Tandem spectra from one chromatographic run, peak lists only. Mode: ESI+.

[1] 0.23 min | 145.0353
62.9295(12%)
84.9599(23%)
97.0076(7%)
103.9557(7%)
121.9662(61%)
122.0193(100%)

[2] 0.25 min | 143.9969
62.9294(4%)
78.9973(4%)
84.9598(100%)
97.0077(14%)
102.0132(4%)
102.9483(5%)
102.9701(15%)
103.9557(4%)
120.0236(41%)
120.9648(4%)
120.9808(5%)
121.9662(30%)
122.0192(43%)

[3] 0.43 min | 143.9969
62.9295(6%)
84.9598(100%)
97.0076(15%)
102.0128(2%)
102.9702(18%)
103.9556(4%)
120.0236(46%)
120.9810(6%)
121.9662(29%)
122.0193(47%)

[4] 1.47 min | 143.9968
62.9294(5%)
78.9973(4%)
84.9598(100%)
97.0076(17%)
102.0131(4%)
102.9703(16%)
103.9558(2%)
120.0235(50%)
120.9808(6%)
121.9661(41%)
122.0191(46%)

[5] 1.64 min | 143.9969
62.9295(7%)
78.9972(5%)
84.9598(100%)
97.0076(15%)
102.0130(3%)
102.9703(16%)
103.9558(5%)
120.0236(51%)
120.9811(5%)
121.0274(4%)
121.9662(37%)
122.0193(50%)

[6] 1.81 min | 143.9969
62.9295(6%)
78.9973(5%)
84.9598(100%)
97.0077(16%)
102.0131(5%)
102.9703(18%)
103.9556(5%)
120.0236(53%)
120.9808(5%)
121.9662(35%)
122.0192(46%)

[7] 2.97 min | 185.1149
51.9603(4%)
70.9587(4%)
84.9598(100%)
102.9701(21%)
120.9649(6%)
125.9863(6%)
143.9967(24%)
148.1137(5%)
162.0072(8%)
185.1150(70%)

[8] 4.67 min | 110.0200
67.0544(3%)
69.0451(4%)
77.9990(9%)
87.0041(100%)
96.0094(7%)

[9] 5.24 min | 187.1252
75.9714(4%)
83.0858(5%)
88.0217(31%)
122.9645(6%)
159.8132(5%)
163.9876(10%)
187.1232(100%)

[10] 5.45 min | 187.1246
57.0791(5%)
65.0476(4%)
88.0215(37%)
122.9649(6%)
163.9881(10%)
164.8084(6%)
177.1716(6%)
187.1231(100%)

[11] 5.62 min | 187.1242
88.0217(32%)
106.9767(4%)
122.9642(18%)
163.9878(16%)
187.1232(100%)

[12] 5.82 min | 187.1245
64.9549(4%)
81.9640(4%)
83.0855(6%)
88.0215(26%)
122.9643(10%)
123.9643(5%)
124.1579(4%)
163.9884(13%)
176.1531(4%)
187.1228(100%)

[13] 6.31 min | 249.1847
57.0704(26%)
137.0596(16%)
170.8795(6%)
193.1226(94%)
249.1829(100%)

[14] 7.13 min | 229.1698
90.8968(5%)
229.1695(100%)

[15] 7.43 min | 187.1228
88.0216(19%)
104.9051(2%)
122.9646(10%)
123.9645(3%)
148.1157(2%)
163.9881(4%)
187.1228(100%)

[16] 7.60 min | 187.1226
55.0554(2%)
83.0857(3%)
88.0217(14%)
109.8458(2%)
122.9644(14%)
123.9643(3%)
163.9881(3%)
187.1231(100%)

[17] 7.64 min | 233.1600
72.0813(44%)
84.9589(41%)
150.9355(47%)
168.9459(67%)
174.1278(100%)
188.1436(67%)
191.9191(45%)

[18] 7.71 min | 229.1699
181.1029(4%)
229.1703(100%)

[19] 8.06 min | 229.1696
121.0620(5%)
229.1693(100%)

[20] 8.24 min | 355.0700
61.0109(4%)
69.0703(2%)
71.0858(4%)
73.0470(48%)
75.0263(5%)
79.0213(11%)
91.0573(100%)
93.0367(13%)
95.0159(21%)
114.0735(3%)
117.0726(8%)
131.0889(11%)
175.8826(2%)
268.9796(18%)
285.0090(58%)
286.0109(5%)
303.0206(4%)
313.2936(3%)
331.3009(4%)
332.3034(3%)
355.0707(44%)

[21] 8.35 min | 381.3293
118.9817(5%)
129.0477(25%)
145.0429(21%)
381.3301(100%)

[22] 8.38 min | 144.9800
62.9294(21%)
103.9555(14%)
121.9661(100%)
144.9822(4%)

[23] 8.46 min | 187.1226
83.0858(3%)
88.0215(15%)
121.9659(2%)
122.9642(13%)
123.9643(6%)
145.9795(3%)
146.9800(1%)
183.1822(2%)
187.1227(100%)

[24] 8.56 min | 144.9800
62.9294(20%)
103.9555(14%)
121.9661(100%)
144.9820(5%)

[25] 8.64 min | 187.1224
88.0215(13%)
122.9646(15%)
123.9640(3%)
145.9802(3%)
146.9799(2%)
184.1270(2%)
187.1226(100%)

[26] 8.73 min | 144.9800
62.9294(21%)
103.9555(14%)
121.9660(100%)
144.9820(5%)

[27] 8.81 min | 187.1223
83.0854(2%)
88.0215(15%)
122.9644(16%)
123.9644(6%)
124.8720(2%)
145.9803(6%)
187.1228(100%)

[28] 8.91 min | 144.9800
62.9294(20%)
103.9554(13%)
121.9660(100%)
144.9820(4%)

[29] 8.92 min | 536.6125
59.9278(5%)
136.8397(6%)
281.2936(9%)
282.2788(69%)
299.3030(8%)
536.6128(100%)

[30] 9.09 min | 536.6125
65.9632(5%)
281.2932(11%)
282.2788(92%)
536.6117(100%)

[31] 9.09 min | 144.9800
62.9294(21%)
103.9555(15%)
121.9661(100%)
144.9820(4%)

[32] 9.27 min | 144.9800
62.9294(19%)
103.9555(13%)
121.9661(100%)
144.9820(4%)

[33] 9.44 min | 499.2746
51.9800(6%)
54.9119(5%)
73.0191(6%)
153.0034(23%)
155.0188(14%)
164.9734(6%)
171.0141(100%)
172.0139(15%)
385.7390(7%)
499.2754(37%)

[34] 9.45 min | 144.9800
62.9294(19%)
103.9555(13%)
121.9661(100%)
144.9820(4%)

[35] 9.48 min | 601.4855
197.0123(9%)
198.9908(8%)
200.1432(5%)
213.0067(22%)
214.9857(42%)
229.0014(100%)
230.0017(7%)
230.9793(8%)
232.9958(10%)
247.0111(11%)
367.3719(6%)
405.4583(5%)
472.7639(6%)
478.3492(5%)
601.4834(10%)

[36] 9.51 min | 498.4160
55.0283(2%)
70.0407(3%)
115.0235(3%)
153.0034(20%)
155.0191(16%)
171.0138(100%)
184.1885(3%)
239.1140(7%)
391.3052(4%)

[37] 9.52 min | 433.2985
95.8784(6%)
185.9365(6%)
197.0118(14%)
213.0059(36%)
214.9857(42%)
229.0016(100%)
230.9794(9%)
232.9959(16%)
247.0121(26%)
267.0881(8%)
283.0836(12%)
297.0988(13%)
299.0789(9%)
311.2726(7%)
335.7681(7%)
433.2993(27%)

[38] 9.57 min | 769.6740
51.9143(3%)
57.8934(3%)
123.0549(4%)
170.0900(4%)
179.1405(4%)
197.0106(7%)
198.9905(8%)
213.0061(31%)
214.9857(49%)
229.0015(100%)
230.0002(5%)
230.9813(7%)
232.9964(21%)
247.0114(23%)
496.5662(4%)

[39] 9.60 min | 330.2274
72.0738(3%)
79.9482(4%)
153.0031(10%)
155.0196(19%)
171.0140(100%)
186.8663(4%)
239.1130(33%)
265.8893(7%)
285.7922(4%)
307.2123(17%)

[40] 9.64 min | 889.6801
57.0703(5%)
59.0316(7%)
61.0109(14%)
73.0469(31%)
75.0263(26%)
77.0421(26%)
79.0211(13%)
81.0004(5%)
83.0856(13%)
85.1013(5%)
89.9614(3%)
91.0573(100%)
93.0366(56%)
95.0158(5%)
97.1008(4%)
105.0730(37%)
117.0729(6%)
119.0885(5%)
129.1094(13%)
131.0890(7%)
133.1036(22%)
147.1198(98%)
161.1359(6%)
217.1981(16%)
231.2142(5%)
244.8176(4%)
315.3070(4%)
426.7715(4%)

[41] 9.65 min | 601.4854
126.0744(2%)
194.0390(2%)
197.0115(14%)
198.9916(4%)
213.0066(30%)
214.9855(47%)
215.9876(2%)
229.0013(100%)
230.0015(10%)
230.9809(5%)
232.9967(19%)
247.0119(24%)
248.9906(10%)
267.0892(4%)
281.1045(5%)
283.0847(4%)
299.0819(4%)
314.7835(2%)
426.0499(2%)
471.4955(2%)
598.5916(2%)
601.4797(18%)

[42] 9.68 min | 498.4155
137.0080(2%)
153.0033(22%)
155.0190(19%)
171.0138(100%)
172.0139(7%)
194.0297(2%)
239.1130(13%)
391.3058(4%)
475.3995(12%)

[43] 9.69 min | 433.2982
69.9480(2%)
102.9499(2%)
156.0690(2%)
197.0117(15%)
198.9913(4%)
213.0065(29%)
214.0073(3%)
214.9859(38%)
229.0013(100%)
230.0022(6%)
230.9812(11%)
232.9965(12%)
247.0114(23%)
248.9909(4%)
267.0900(12%)
281.1042(18%)
283.0854(4%)
299.0792(3%)
433.2987(24%)

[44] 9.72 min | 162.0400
105.0333(28%)
153.0039(81%)
155.0187(100%)
156.9980(16%)

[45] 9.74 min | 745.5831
62.9587(5%)
240.9480(8%)
240.9835(73%)
254.9626(100%)
254.9986(72%)
255.9651(10%)
256.0006(6%)
256.9786(32%)
258.9936(6%)
268.9784(50%)
270.9942(37%)
272.9738(22%)
274.9899(18%)
325.0757(34%)
339.0923(12%)
341.0703(8%)
409.1681(20%)
602.8950(7%)

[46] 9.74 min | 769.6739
124.1483(3%)
143.0255(2%)
164.8319(3%)
197.0111(14%)
198.9903(12%)
210.9896(3%)
213.0070(26%)
214.9857(50%)
229.0015(100%)
229.0233(4%)
230.0015(10%)
230.9805(10%)
232.9966(16%)
247.0118(18%)
248.9915(5%)
267.3034(3%)
281.1046(3%)
309.0310(3%)
364.0837(3%)
465.1731(3%)
693.1226(3%)
738.9195(3%)
769.6812(3%)

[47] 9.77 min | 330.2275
153.0034(21%)
155.0190(23%)
171.0137(100%)
172.0138(3%)
189.2168(2%)
209.2635(2%)
210.9420(2%)
221.1034(3%)
223.1175(2%)
239.1129(33%)
260.7234(3%)
273.9584(3%)
307.2113(12%)

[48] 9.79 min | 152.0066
88.0043(100%)
96.9758(11%)
97.0095(72%)
100.0137(16%)
111.0200(15%)
115.9638(22%)
147.9744(13%)
149.1507(11%)

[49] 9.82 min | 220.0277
56.0665(20%)
146.0603(26%)
156.9695(47%)
197.0115(100%)
198.8149(28%)
213.0060(89%)

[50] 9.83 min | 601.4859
197.0114(15%)
198.9911(8%)
213.0064(27%)
214.9858(37%)
215.9857(6%)
229.0014(100%)
230.0014(9%)
230.9806(14%)
232.9959(13%)
247.0118(17%)
248.0123(2%)
248.9920(6%)
267.0891(6%)
281.1058(7%)
283.0848(6%)
297.1009(2%)
299.0772(6%)
601.4810(18%)

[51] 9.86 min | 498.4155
153.0034(22%)
155.0190(20%)
171.0139(100%)
172.0139(7%)
223.1171(3%)
239.1122(11%)
391.3049(6%)
475.3997(9%)

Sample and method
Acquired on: Q Exactive
Run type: blank
Method: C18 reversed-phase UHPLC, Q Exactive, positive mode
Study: SEED - Rat Cecum
Tags: SEED, CMI, rat, cecum
